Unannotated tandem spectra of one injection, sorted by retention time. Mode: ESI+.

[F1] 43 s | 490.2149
|peak_mz|rel. int.|
|---:|---:|
|141.101|16|
|169.096|12|
|171.075|14|
|181.059|12|
|183.045|11|
|189.089|21|
|195.071|10|
|203.102|100|
|204.103|23|
|216.096|14|
|217.082|82|
|227.065|13|
|229.157|17|
|242.116|22|
|261.118|12|
|261.152|10|
|288.117|11|
|342.096|10|

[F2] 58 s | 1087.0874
|peak_mz|rel. int.|
|---:|---:|
|120.083|7|
|166.088|14|
|167.088|4|
|188.068|6|
|316.125|7|
|350.118|6|
|450.263|6|
|513.199|6|
|578.203|7|
|673.066|7|
|922.010|100|
|923.011|26|
|924.030|6|
|976.443|6|

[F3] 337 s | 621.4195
|peak_mz|rel. int.|
|---:|---:|
|96.081|7|
|101.096|7|
|137.084|7|
|195.121|8|
|213.068|8|
|219.179|8|
|261.015|10|
|365.224|8|
|384.829|7|
|392.144|7|
|406.933|7|
|451.078|7|
|463.243|8|
|476.523|8|
|478.009|9|
|509.096|8|
|574.304|9|
|621.418|100|

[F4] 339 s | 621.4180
|peak_mz|rel. int.|
|---:|---:|
|102.051|7|
|123.115|7|
|129.061|8|
|134.997|7|
|167.027|7|
|183.148|11|
|187.140|7|
|254.141|7|
|268.145|7|
|274.916|7|
|297.142|7|
|304.174|7|
|307.860|8|
|365.205|7|
|415.978|8|
|477.992|8|
|528.023|7|
|621.419|100|

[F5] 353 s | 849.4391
|peak_mz|rel. int.|
|---:|---:|
|186.808|9|
|301.054|9|
|341.961|12|
|395.117|9|
|419.240|58|
|419.292|9|
|420.239|27|
|428.106|13|
|451.179|12|
|453.187|100|
|454.190|30|
|455.190|14|
|519.288|10|
|543.134|9|
|608.871|11|
|630.217|10|
|649.323|9|
|711.427|10|

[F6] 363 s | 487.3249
|peak_mz|rel. int.|
|---:|---:|
|145.049|15|
|146.995|10|
|154.962|11|
|166.163|11|
|187.113|12|
|190.036|12|
|219.214|10|
|270.206|11|
|272.942|13|
|280.974|13|
|308.215|13|
|310.173|10|
|310.278|16|
|316.107|10|
|326.986|12|
|337.195|11|
|375.002|11|
|487.323|100|

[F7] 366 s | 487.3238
|peak_mz|rel. int.|
|---:|---:|
|109.074|13|
|115.085|14|
|129.995|16|
|130.999|12|
|142.094|14|
|159.078|22|
|179.081|14|
|202.105|13|
|212.108|16|
|227.011|13|
|239.737|16|
|250.959|16|
|275.068|15|
|277.983|14|
|315.143|13|
|335.085|14|
|338.843|14|
|487.323|100|

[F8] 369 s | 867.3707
|peak_mz|rel. int.|
|---:|---:|
|437.195|11|
|453.167|100|
|454.171|38|
|455.168|19|

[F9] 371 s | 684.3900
|peak_mz|rel. int.|
|---:|---:|
|109.101|4|
|119.087|4|
|151.177|4|
|233.077|5|
|248.756|4|
|270.185|100|
|270.231|5|
|271.187|14|
|272.259|4|
|388.699|4|
|410.928|4|
|429.769|4|
|437.192|74|
|437.272|5|
|438.199|16|
|453.164|6|
|578.159|4|
|682.106|4|

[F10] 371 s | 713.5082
|peak_mz|rel. int.|
|---:|---:|
|134.983|9|
|171.093|11|
|187.096|9|
|233.071|10|
|233.172|10|
|235.103|10|
|282.280|28|
|283.280|14|
|299.306|100|
|300.307|37|
|413.128|9|
|413.261|9|
|437.192|39|
|442.811|9|
|512.276|9|
|514.271|10|
|653.273|11|
|655.274|9|

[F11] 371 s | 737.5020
|peak_mz|rel. int.|
|---:|---:|
|89.066|14|
|175.036|11|
|175.134|10|
|217.135|11|
|233.126|9|
|233.174|10|
|322.280|10|
|323.310|23|
|323.351|11|
|326.106|10|
|400.971|11|
|437.192|55|
|438.193|29|
|439.199|9|
|473.152|10|
|545.490|12|
|619.364|9|
|737.504|100|

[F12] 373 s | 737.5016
|peak_mz|rel. int.|
|---:|---:|
|167.019|12|
|253.066|11|
|262.949|12|
|321.231|10|
|323.308|22|
|324.134|11|
|370.997|12|
|431.774|13|
|436.226|11|
|437.192|65|
|438.197|13|
|465.088|10|
|545.968|10|
|566.271|11|
|568.975|10|
|627.514|18|
|645.034|11|
|737.506|100|

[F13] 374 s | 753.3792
|peak_mz|rel. int.|
|---:|---:|
|154.085|11|
|203.078|10|
|211.946|14|
|230.094|9|
|257.162|11|
|286.179|10|
|301.188|10|
|302.165|10|
|342.181|10|
|346.974|10|
|364.194|12|
|365.261|9|
|369.246|12|
|430.198|11|
|437.196|100|
|438.189|32|
|509.149|11|
|610.525|11|

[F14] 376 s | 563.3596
|peak_mz|rel. int.|
|---:|---:|
|57.079|10|
|109.024|9|
|134.084|9|
|149.012|9|
|165.957|8|
|171.153|9|
|190.225|9|
|221.030|8|
|222.007|8|
|280.108|9|
|292.166|100|
|293.170|39|
|294.182|65|
|295.189|27|
|304.856|8|
|310.172|14|
|375.957|9|
|406.207|8|

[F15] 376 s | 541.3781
|peak_mz|rel. int.|
|---:|---:|
|270.185|83|
|271.188|20|
|272.201|100|
|273.203|22|

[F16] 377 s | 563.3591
|peak_mz|rel. int.|
|---:|---:|
|95.862|7|
|132.986|8|
|136.078|7|
|191.104|7|
|213.021|10|
|232.146|10|
|259.937|7|
|291.158|25|
|292.167|59|
|293.169|42|
|294.182|100|
|294.266|7|
|295.184|19|
|309.973|8|
|312.191|11|
|348.149|10|
|350.032|7|
|355.768|10|

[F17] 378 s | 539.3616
|peak_mz|rel. int.|
|---:|---:|
|270.185|100|
|271.188|21|
|272.200|77|
|273.199|15|

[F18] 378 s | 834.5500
|peak_mz|rel. int.|
|---:|---:|
|97.897|4|
|292.165|50|
|293.170|6|
|294.183|100|
|295.187|15|
|310.178|10|
|312.196|6|
|434.268|4|
|435.765|4|
|565.374|5|
|741.429|6|

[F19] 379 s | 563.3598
|peak_mz|rel. int.|
|---:|---:|
|84.078|12|
|137.035|10|
|160.069|13|
|162.057|12|
|198.067|11|
|274.207|13|
|288.192|13|
|292.164|40|
|292.205|13|
|293.169|27|
|294.181|100|
|295.180|29|
|298.081|11|
|312.194|12|
|359.679|14|
|380.981|11|
|387.183|10|
|403.227|12|

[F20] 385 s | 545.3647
|peak_mz|rel. int.|
|---:|---:|
|86.101|10|
|95.058|11|
|110.069|10|
|140.063|10|
|149.029|13|
|180.999|14|
|189.984|10|
|203.126|10|
|213.172|9|
|222.099|11|
|223.045|10|
|281.348|10|
|311.091|11|
|315.977|11|
|365.927|10|
|407.972|13|
|503.326|10|
|545.362|100|

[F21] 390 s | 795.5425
|peak_mz|rel. int.|
|---:|---:|
|133.087|9|
|136.015|12|
|177.007|10|
|191.002|11|
|225.943|10|
|229.118|10|
|243.141|10|
|280.904|12|
|287.159|10|
|357.304|9|
|526.178|9|
|551.207|10|
|555.917|12|
|583.185|12|
|653.347|11|
|686.182|10|
|734.351|18|
|795.542|100|

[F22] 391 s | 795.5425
|peak_mz|rel. int.|
|---:|---:|
|139.072|8|
|215.136|9|
|244.874|9|
|312.137|9|
|342.145|9|
|366.296|8|
|383.154|10|
|445.543|8|
|463.268|8|
|473.036|9|
|522.978|9|
|537.258|9|
|544.697|8|
|548.145|8|
|571.150|9|
|617.980|9|
|739.915|8|
|795.546|100|

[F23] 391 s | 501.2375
|peak_mz|rel. int.|
|---:|---:|
|118.068|10|
|130.999|9|
|140.065|10|
|149.061|11|
|179.984|10|
|234.147|9|
|242.203|21|
|278.219|16|
|285.965|10|
|317.140|43|
|335.152|100|
|336.155|27|
|337.159|9|
|353.165|40|
|354.172|14|
|376.185|11|
|409.189|30|
|410.197|10|

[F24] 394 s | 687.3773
|peak_mz|rel. int.|
|---:|---:|
|317.147|5|
|335.152|27|
|336.152|8|
|353.163|15|
|409.190|100|
|410.192|31|
|411.191|12|
|411.249|6|
|413.179|4|
|595.334|6|

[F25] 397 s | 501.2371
|peak_mz|rel. int.|
|---:|---:|
|112.991|13|
|123.082|14|
|143.093|14|
|221.122|13|
|230.855|17|
|261.169|15|
|301.180|18|
|317.143|43|
|323.151|16|
|324.167|14|
|335.153|100|
|336.155|28|
|353.163|72|
|357.172|14|
|408.185|14|
|409.189|61|
|410.204|24|
|475.193|13|

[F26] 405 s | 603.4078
|peak_mz|rel. int.|
|---:|---:|
|208.961|14|
|213.085|9|
|227.128|9|
|259.108|10|
|260.781|9|
|280.215|9|
|295.967|11|
|338.269|9|
|345.340|12|
|381.129|13|
|385.273|10|
|475.202|9|
|476.927|11|
|479.183|10|
|505.112|11|
|564.995|10|
|565.737|10|
|603.408|100|

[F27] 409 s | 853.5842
|peak_mz|rel. int.|
|---:|---:|
|102.091|12|
|106.042|12|
|235.197|10|
|252.160|13|
|313.282|11|
|407.301|10|
|436.296|10|
|443.263|11|
|448.076|11|
|528.103|10|
|578.326|12|
|588.872|14|
|607.664|14|
|639.909|10|
|770.257|11|
|815.010|11|
|850.604|10|
|853.584|100|

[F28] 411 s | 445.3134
|peak_mz|rel. int.|
|---:|---:|
|81.067|11|
|119.072|11|
|125.094|8|
|147.079|10|
|192.770|9|
|197.030|11|
|273.116|10|
|275.127|11|
|284.189|11|
|296.176|10|
|313.215|10|
|326.900|13|
|337.165|10|
|338.166|11|
|407.169|9|
|427.226|9|
|437.165|10|
|445.311|100|

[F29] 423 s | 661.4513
|peak_mz|rel. int.|
|---:|---:|
|141.102|10|
|157.128|15|
|174.125|10|
|181.042|13|
|211.056|11|
|292.187|10|
|350.234|9|
|377.239|10|
|411.070|13|
|415.134|12|
|419.235|10|
|437.220|10|
|509.172|11|
|566.239|13|
|575.110|9|
|659.408|11|
|659.479|10|
|661.447|100|

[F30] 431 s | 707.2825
|peak_mz|rel. int.|
|---:|---:|
|278.192|14|
|321.244|23|
|337.208|33|
|355.208|20|
|365.037|14|
|365.136|100|
|365.212|16|
|366.139|47|
|372.140|14|
|373.226|20|
|406.259|28|
|407.258|15|
|409.161|15|
|409.286|14|
|413.278|20|
|558.986|15|
|647.349|16|
|691.243|15|

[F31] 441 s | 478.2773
|peak_mz|rel. int.|
|---:|---:|
|116.986|8|
|197.116|6|
|203.001|6|
|208.103|6|
|222.110|16|
|223.114|8|
|259.124|8|
|275.707|6|
|279.161|7|
|296.335|6|
|298.227|7|
|300.930|8|
|301.133|8|
|305.099|6|
|331.177|6|
|422.212|12|
|423.216|7|
|478.277|100|

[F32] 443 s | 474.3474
|peak_mz|rel. int.|
|---:|---:|
|108.084|100|
|109.106|55|
|115.076|59|
|117.090|80|
|135.122|48|
|175.134|56|
|176.061|50|
|204.008|48|
|214.183|46|
|229.019|48|
|249.104|46|
|267.121|46|
|313.033|49|
|341.200|61|
|360.041|49|
|371.186|52|
|390.186|89|
|398.307|59|

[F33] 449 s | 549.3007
|peak_mz|rel. int.|
|---:|---:|
|104.994|21|
|115.037|12|
|133.087|10|
|149.018|14|
|161.963|10|
|165.014|11|
|215.100|11|
|244.957|12|
|288.197|11|
|319.225|16|
|340.179|12|
|341.214|11|
|358.190|11|
|379.169|100|
|380.173|21|
|428.299|10|
|546.307|11|
|549.298|16|

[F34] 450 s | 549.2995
|peak_mz|rel. int.|
|---:|---:|
|104.992|17|
|119.085|11|
|215.094|9|
|233.111|21|
|234.111|11|
|248.075|9|
|267.078|10|
|271.157|9|
|293.761|10|
|305.120|10|
|343.207|9|
|370.193|10|
|379.170|100|
|380.172|20|
|381.244|9|
|382.674|10|
|487.305|12|
|547.236|10|

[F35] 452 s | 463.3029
|peak_mz|rel. int.|
|---:|---:|
|76.881|19|
|98.974|16|
|110.056|16|
|111.043|16|
|149.019|16|
|188.069|15|
|221.107|19|
|288.116|15|
|305.037|15|
|315.199|15|
|335.259|16|
|361.253|18|
|365.212|17|
|377.196|16|
|393.221|18|
|442.761|16|
|446.416|15|
|463.301|100|

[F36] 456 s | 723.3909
|peak_mz|rel. int.|
|---:|---:|
|155.079|11|
|251.048|9|
|305.058|8|
|321.193|8|
|337.914|9|
|379.172|8|
|413.259|8|
|447.202|10|
|477.231|7|
|490.058|11|
|525.225|100|
|526.237|18|
|553.254|13|
|554.280|14|
|555.277|8|
|621.043|8|
|721.380|9|
|723.387|35|

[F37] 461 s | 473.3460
|peak_mz|rel. int.|
|---:|---:|
|173.122|7|
|175.042|5|
|210.932|6|
|225.158|6|
|227.197|5|
|258.133|6|
|281.144|5|
|308.194|6|
|322.155|5|
|342.273|5|
|360.165|5|
|362.166|7|
|364.183|5|
|413.204|6|
|414.263|5|
|415.258|6|
|471.304|6|
|473.345|100|

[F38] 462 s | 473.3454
|peak_mz|rel. int.|
|---:|---:|
|106.048|8|
|149.061|7|
|164.947|6|
|167.076|7|
|217.129|7|
|230.103|7|
|254.130|6|
|295.140|7|
|300.275|7|
|303.124|14|
|303.172|11|
|363.146|7|
|363.190|11|
|397.650|7|
|415.290|7|
|416.309|7|
|421.987|6|
|473.342|100|

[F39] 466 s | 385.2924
|peak_mz|rel. int.|
|---:|---:|
|99.079|4|
|135.046|5|
|147.113|4|
|157.085|5|
|175.816|4|
|177.160|4|
|202.133|5|
|209.091|4|
|255.025|5|
|274.814|4|
|302.110|6|
|313.202|4|
|324.326|27|
|341.016|4|
|348.361|5|
|383.216|8|
|383.340|4|
|385.291|100|

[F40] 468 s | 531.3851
|peak_mz|rel. int.|
|---:|---:|
|63.905|8|
|107.084|10|
|111.041|8|
|153.123|24|
|161.127|10|
|171.134|8|
|240.957|10|
|242.933|9|
|247.147|9|
|273.102|8|
|293.177|24|
|295.137|8|
|307.197|9|
|340.950|9|
|343.215|9|
|365.193|20|
|416.159|10|
|531.384|100|

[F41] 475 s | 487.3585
|peak_mz|rel. int.|
|---:|---:|
|112.994|9|
|132.103|9|
|147.116|13|
|150.065|10|
|181.047|10|
|182.116|10|
|202.082|10|
|211.871|10|
|252.050|11|
|258.130|10|
|290.203|18|
|334.157|10|
|373.222|9|
|378.189|10|
|409.282|11|
|429.308|10|
|484.362|13|
|487.362|100|

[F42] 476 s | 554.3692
|peak_mz|rel. int.|
|---:|---:|
|117.090|15|
|175.134|15|
|211.131|16|
|290.210|15|
|313.188|11|
|331.205|11|
|357.187|23|
|365.812|12|
|389.249|19|
|407.283|12|
|447.288|33|
|474.360|13|
|492.297|11|
|505.328|12|
|529.373|12|
|552.314|11|
|552.444|12|
|554.366|100|

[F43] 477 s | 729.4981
|peak_mz|rel. int.|
|---:|---:|
|169.050|13|
|258.206|13|
|276.163|15|
|291.212|15|
|311.249|12|
|314.811|12|
|316.217|11|
|376.247|100|
|377.250|12|
|378.939|12|
|393.326|12|
|435.302|15|
|503.250|15|
|517.351|14|
|531.285|12|
|672.360|12|
|726.428|14|
|727.428|19|

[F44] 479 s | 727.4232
|peak_mz|rel. int.|
|---:|---:|
|124.125|16|
|162.179|14|
|166.914|14|
|199.112|15|
|241.245|13|
|315.106|16|
|363.236|19|
|380.167|14|
|428.423|16|
|432.846|13|
|435.303|21|
|463.260|16|
|497.324|13|
|531.279|19|
|581.365|21|
|671.047|13|
|725.527|14|
|727.421|100|

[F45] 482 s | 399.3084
|peak_mz|rel. int.|
|---:|---:|
|83.032|8|
|135.034|9|
|153.129|10|
|154.053|10|
|169.123|10|
|184.134|9|
|186.108|8|
|211.189|8|
|213.085|8|
|241.211|13|
|263.088|8|
|274.205|7|
|324.210|13|
|353.358|8|
|366.405|11|
|367.255|8|
|397.238|16|
|399.308|100|

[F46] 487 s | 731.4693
|peak_mz|rel. int.|
|---:|---:|
|49.017|9|
|87.098|9|
|140.068|11|
|157.120|9|
|184.071|14|
|205.106|10|
|220.136|10|
|233.180|11|
|239.125|10|
|276.117|9|
|287.092|10|
|365.231|10|
|377.227|100|
|378.234|37|
|379.172|10|
|419.960|12|
|473.832|10|
|674.413|10|

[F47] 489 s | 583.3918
|peak_mz|rel. int.|
|---:|---:|
|117.092|10|
|175.134|15|
|176.135|13|
|186.120|20|
|193.090|10|
|218.943|11|
|244.167|10|
|265.065|15|
|331.204|15|
|331.734|11|
|336.053|10|
|354.338|11|
|380.233|11|
|390.249|11|
|505.326|10|
|564.449|11|
|581.330|17|
|583.389|100|

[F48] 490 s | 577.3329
|peak_mz|rel. int.|
|---:|---:|
|117.094|8|
|175.135|7|
|207.138|7|
|233.114|12|
|235.137|7|
|261.144|12|
|314.202|10|
|379.170|100|
|380.176|19|
|389.251|8|
|407.201|19|
|408.205|8|
|447.294|8|
|505.336|9|
|507.344|7|
|516.320|7|
|575.422|9|
|577.334|13|

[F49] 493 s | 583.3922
|peak_mz|rel. int.|
|---:|---:|
|115.074|7|
|117.092|18|
|213.951|7|
|215.148|18|
|233.175|9|
|273.185|7|
|288.154|7|
|302.708|7|
|312.182|7|
|379.210|9|
|384.209|8|
|389.255|11|
|390.247|9|
|447.291|15|
|506.350|7|
|527.383|9|
|581.308|10|
|583.390|100|

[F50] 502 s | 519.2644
|peak_mz|rel. int.|
|---:|---:|
|137.042|10|
|140.072|9|
|177.088|9|
|251.053|15|
|251.094|13|
|270.249|9|
|281.171|9|
|298.225|9|
|307.106|21|
|308.115|19|
|363.929|9|
|407.161|13|
|459.302|9|
|463.234|9|
|476.302|9|
|517.324|12|
|517.409|10|
|519.260|100|

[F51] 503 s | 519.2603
|peak_mz|rel. int.|
|---:|---:|
|137.105|6|
|177.087|9|
|208.132|6|
|251.048|6|
|264.913|6|
|276.173|6|
|281.171|6|
|295.190|6|
|309.193|7|
|363.175|6|
|364.168|7|
|404.196|9|
|405.242|7|
|423.336|6|
|449.235|8|
|517.322|6|
|517.366|10|
|519.260|100|

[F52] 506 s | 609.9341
|peak_mz|rel. int.|
|---:|---:|
|132.104|38|
|136.076|37|
|157.101|48|
|160.858|30|
|175.133|100|
|186.121|65|
|214.128|30|
|278.142|34|
|278.224|30|
|291.222|56|
|353.266|62|
|362.796|34|
|364.178|32|
|389.251|66|
|419.231|36|
|447.289|90|
|448.301|31|
|532.403|30|

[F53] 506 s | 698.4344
|peak_mz|rel. int.|
|---:|---:|
|108.055|12|
|175.034|11|
|203.061|13|
|227.100|11|
|309.185|24|
|310.195|11|
|334.161|12|
|340.317|15|
|353.265|35|
|361.223|11|
|369.204|16|
|371.163|18|
|390.382|11|
|444.283|12|
|578.379|12|
|623.297|17|
|638.403|17|
|698.434|100|

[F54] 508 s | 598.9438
|peak_mz|rel. int.|
|---:|---:|
|108.085|44|
|117.091|73|
|157.103|35|
|175.132|100|
|177.119|41|
|233.168|28|
|291.212|58|
|313.208|23|
|331.210|34|
|371.235|28|
|389.252|42|
|390.253|28|
|445.271|30|
|447.294|83|
|505.334|44|
|561.361|25|
|563.378|24|
|595.368|22|

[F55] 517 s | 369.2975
|peak_mz|rel. int.|
|---:|---:|
|98.104|11|
|102.094|16|
|110.926|11|
|123.080|9|
|137.134|11|
|176.069|13|
|180.112|9|
|214.125|10|
|216.137|10|
|219.176|12|
|260.126|13|
|293.252|13|
|304.025|9|
|324.324|46|
|324.397|10|
|325.328|21|
|325.353|10|
|369.299|100|

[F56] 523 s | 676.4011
|peak_mz|rel. int.|
|---:|---:|
|151.077|12|
|279.160|13|
|306.175|24|
|315.199|11|
|324.249|10|
|365.128|10|
|425.268|10|
|469.121|10|
|525.187|13|
|556.361|22|
|564.278|9|
|581.246|28|
|582.251|11|
|616.379|21|
|617.441|10|
|637.301|29|
|638.310|12|
|676.403|100|

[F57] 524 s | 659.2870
|peak_mz|rel. int.|
|---:|---:|
|89.061|13|
|136.064|14|
|153.055|12|
|178.122|12|
|198.137|17|
|203.123|12|
|267.126|22|
|333.155|13|
|336.181|21|
|340.213|11|
|365.197|12|
|528.314|19|
|566.323|12|
|579.272|13|
|599.446|12|
|626.594|12|
|639.302|17|
|659.285|100|

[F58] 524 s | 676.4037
|peak_mz|rel. int.|
|---:|---:|
|88.888|16|
|111.931|13|
|260.166|16|
|262.179|13|
|306.170|48|
|321.078|13|
|324.181|13|
|361.223|13|
|474.771|13|
|560.303|16|
|581.246|29|
|582.245|24|
|616.388|16|
|617.386|27|
|637.305|35|
|674.378|17|
|674.427|17|
|676.401|100|

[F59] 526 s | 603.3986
|peak_mz|rel. int.|
|---:|---:|
|81.941|14|
|133.083|27|
|221.116|16|
|225.256|16|
|229.142|18|
|239.092|17|
|320.181|15|
|403.994|15|
|409.264|24|
|411.288|16|
|431.052|17|
|443.280|15|
|456.243|15|
|521.397|21|
|543.365|23|
|543.396|20|
|601.472|16|
|603.399|100|

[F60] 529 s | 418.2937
|peak_mz|rel. int.|
|---:|---:|
|95.089|8|
|115.059|9|
|117.057|6|
|125.061|7|
|146.098|6|
|171.137|9|
|197.150|7|
|206.112|7|
|243.740|7|
|252.119|7|
|259.873|8|
|263.172|7|
|282.212|7|
|304.152|16|
|306.163|47|
|309.131|8|
|339.239|7|
|418.292|100|

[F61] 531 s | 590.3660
|peak_mz|rel. int.|
|---:|---:|
|133.070|10|
|216.136|17|
|232.130|9|
|234.148|17|
|244.136|15|
|262.073|8|
|262.144|22|
|278.134|10|
|280.155|16|
|418.219|10|
|419.234|8|
|475.264|8|
|530.344|34|
|531.341|15|
|587.410|11|
|588.351|12|
|588.415|16|
|590.365|100|

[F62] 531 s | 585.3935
|peak_mz|rel. int.|
|---:|---:|
|146.100|20|
|235.136|16|
|239.166|19|
|244.136|27|
|262.140|23|
|280.155|24|
|283.261|22|
|284.258|16|
|322.167|21|
|385.219|18|
|386.217|15|
|421.256|100|
|422.256|46|
|437.321|18|
|448.284|30|
|476.224|22|
|528.327|16|
|583.377|47|

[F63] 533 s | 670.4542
|peak_mz|rel. int.|
|---:|---:|
|87.046|37|
|186.119|36|
|244.165|57|
|250.147|36|
|278.152|42|
|324.142|55|
|361.215|96|
|362.226|47|
|379.219|40|
|489.274|42|
|495.135|36|
|563.377|38|
|574.342|39|
|600.337|40|
|607.427|55|
|624.959|36|
|667.420|37|
|670.456|100|

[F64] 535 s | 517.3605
|peak_mz|rel. int.|
|---:|---:|
|107.049|15|
|144.069|15|
|149.058|14|
|163.114|19|
|196.077|15|
|211.096|14|
|230.118|15|
|248.131|20|
|250.134|15|
|276.165|15|
|303.166|31|
|304.155|17|
|321.171|15|
|405.241|39|
|406.239|22|
|407.244|22|
|515.383|25|
|517.358|100|

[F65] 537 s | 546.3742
|peak_mz|rel. int.|
|---:|---:|
|179.065|6|
|221.075|6|
|221.122|6|
|235.136|8|
|258.151|16|
|276.155|7|
|294.093|7|
|322.124|14|
|322.159|6|
|336.196|6|
|364.179|8|
|378.225|8|
|390.229|6|
|429.102|6|
|434.252|41|
|435.250|12|
|436.249|7|
|546.374|100|

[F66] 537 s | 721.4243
|peak_mz|rel. int.|
|---:|---:|
|288.152|7|
|337.100|7|
|465.335|10|
|486.284|19|
|546.306|11|
|549.267|9|
|577.505|9|
|598.417|8|
|606.331|8|
|654.390|7|
|658.435|10|
|659.425|7|
|660.429|10|
|663.399|10|
|717.435|14|
|718.447|93|
|719.451|34|
|721.428|100|

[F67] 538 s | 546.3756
|peak_mz|rel. int.|
|---:|---:|
|123.046|4|
|197.074|4|
|207.070|6|
|225.078|7|
|309.203|5|
|322.124|7|
|377.192|8|
|378.225|6|
|378.233|5|
|432.238|6|
|434.249|28|
|435.251|12|
|437.217|7|
|489.316|10|
|490.301|4|
|543.384|4|
|544.398|8|
|546.376|100|

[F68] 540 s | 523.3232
|peak_mz|rel. int.|
|---:|---:|
|181.103|7|
|192.138|7|
|220.091|7|
|248.101|8|
|251.138|12|
|264.124|10|
|269.034|8|
|363.257|8|
|373.152|9|
|381.322|9|
|411.197|11|
|412.202|7|
|467.254|9|
|481.289|7|
|487.727|8|
|520.304|13|
|521.307|16|
|523.324|100|

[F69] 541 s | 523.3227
|peak_mz|rel. int.|
|---:|---:|
|190.122|18|
|192.130|22|
|195.106|15|
|203.064|15|
|203.100|15|
|218.118|26|
|264.124|38|
|265.125|15|
|375.260|17|
|411.203|29|
|411.256|15|
|412.204|17|
|456.018|15|
|465.245|21|
|469.213|15|
|520.320|15|
|521.303|33|
|523.325|100|

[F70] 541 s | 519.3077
|peak_mz|rel. int.|
|---:|---:|
|87.103|13|
|136.043|12|
|149.061|13|
|149.102|14|
|191.104|15|
|202.126|13|
|223.060|18|
|225.125|13|
|243.133|14|
|244.146|13|
|286.149|13|
|303.196|15|
|381.231|14|
|463.239|24|
|516.325|39|
|516.364|14|
|517.361|43|
|519.308|100|

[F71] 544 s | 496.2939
|peak_mz|rel. int.|
|---:|---:|
|132.100|5|
|159.082|5|
|161.089|5|
|193.043|6|
|224.138|6|
|234.113|5|
|237.111|8|
|249.123|6|
|259.152|5|
|281.194|5|
|293.265|6|
|333.997|6|
|369.143|6|
|387.236|6|
|394.378|6|
|421.309|5|
|475.408|7|
|496.294|100|

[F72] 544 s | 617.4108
|peak_mz|rel. int.|
|---:|---:|
|151.035|12|
|205.133|18|
|279.154|14|
|305.143|18|
|305.175|27|
|333.143|15|
|334.143|14|
|365.192|16|
|370.871|12|
|391.278|15|
|417.273|15|
|445.271|22|
|446.255|29|
|477.321|18|
|505.287|26|
|557.389|22|
|615.573|16|
|617.413|100|

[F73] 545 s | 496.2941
|peak_mz|rel. int.|
|---:|---:|
|104.108|6|
|121.887|8|
|132.098|6|
|140.068|10|
|169.130|6|
|210.049|6|
|230.167|7|
|237.214|6|
|253.120|6|
|307.204|8|
|337.096|7|
|437.210|7|
|473.205|6|
|478.443|6|
|479.348|6|
|483.903|6|
|494.331|11|
|496.297|100|

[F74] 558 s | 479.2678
|peak_mz|rel. int.|
|---:|---:|
|105.076|5|
|107.088|5|
|111.121|7|
|128.060|6|
|131.083|6|
|139.074|5|
|173.130|6|
|191.104|5|
|211.070|6|
|225.181|5|
|234.192|5|
|359.204|5|
|419.345|5|
|455.670|5|
|476.326|5|
|476.378|6|
|477.382|5|
|479.267|100|

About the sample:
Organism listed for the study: Homo sapiens
Acquired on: maXis
Preparation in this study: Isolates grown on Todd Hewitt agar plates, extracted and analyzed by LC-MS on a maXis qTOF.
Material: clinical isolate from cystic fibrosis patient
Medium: Todd Hewitt agar
Study: CF Strains Todd Hewitt Agar
